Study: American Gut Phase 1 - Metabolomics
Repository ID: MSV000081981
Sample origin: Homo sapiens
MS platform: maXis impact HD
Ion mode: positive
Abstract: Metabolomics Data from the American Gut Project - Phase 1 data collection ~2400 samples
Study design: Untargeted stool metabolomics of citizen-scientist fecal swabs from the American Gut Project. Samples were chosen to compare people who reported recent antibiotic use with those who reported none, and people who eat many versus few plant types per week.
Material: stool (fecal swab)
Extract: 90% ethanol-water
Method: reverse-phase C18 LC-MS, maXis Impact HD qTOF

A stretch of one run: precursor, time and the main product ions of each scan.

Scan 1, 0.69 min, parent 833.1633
167.1205=43
195.1130=617
196.1161=69
212.1395=999
213.1422=147

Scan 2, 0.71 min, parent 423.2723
195.1133=698
196.1169=142
212.1395=999
213.1389=70

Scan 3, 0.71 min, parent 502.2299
167.1207=209
171.0076=81
184.8823=78
195.1142=584
195.1510=72
196.1074=83
202.0308=103
212.1387=999
213.1383=328
234.1266=70
273.0266=67
274.0934=72
291.0680=72
499.2331=95

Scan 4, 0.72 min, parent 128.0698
86.0627=175
86.9525=154
87.9551=60
93.0943=97
111.0454=75
128.0703=999

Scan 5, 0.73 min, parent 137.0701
95.0849=41
108.0429=104
108.0780=72
118.9423=62
137.0710=999

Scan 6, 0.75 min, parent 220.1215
91.0514=32
136.0633=21
148.0635=249
149.0636=66
150.9681=24
160.0623=33
162.0764=23
176.9305=23
182.9922=25
186.0826=30
196.9577=24
199.0284=25
202.1151=26
220.1199=999

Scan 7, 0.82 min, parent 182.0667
97.9679=620
105.9343=300
113.0929=250
113.9620=300
118.9452=290
140.0621=260
141.9560=540
143.0431=340
148.0364=500
159.9667=999
163.9386=310
165.0764=570
166.0552=809
177.9791=350

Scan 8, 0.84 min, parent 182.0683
84.9650=492
97.9692=999
103.0419=637
113.9640=999
138.0541=463
141.9603=637
141.9933=290
148.0388=941
153.1299=420
159.9677=362
165.0409=391
165.0812=521
166.0465=753
167.0441=463

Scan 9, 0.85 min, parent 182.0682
97.9684=414
98.9723=343
113.9637=464
118.9471=454
119.0660=444
141.9583=626
142.9579=464
145.9290=404
159.9695=999
163.0362=434
163.9363=424
165.0520=373
166.0503=393
167.0434=373

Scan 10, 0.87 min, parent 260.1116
128.0310=70
148.0752=54
155.0578=57
167.0881=87
180.0550=54
196.0668=57
212.0933=200
218.9980=59
230.1185=54
232.0213=63
239.0222=67
242.1026=999
243.1052=259
260.1126=200

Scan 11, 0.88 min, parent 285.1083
88.0417=89
126.0569=137
138.0537=221
154.0722=87
166.0526=87
193.0640=291
194.0063=137
195.1113=94
211.0707=999
227.0709=104
238.0887=109
239.1086=139
267.1020=92
285.1101=962

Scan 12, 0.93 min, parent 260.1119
150.0915=48
194.0849=62
196.0952=49
212.0907=59
242.1010=999
243.1067=180
246.9225=42
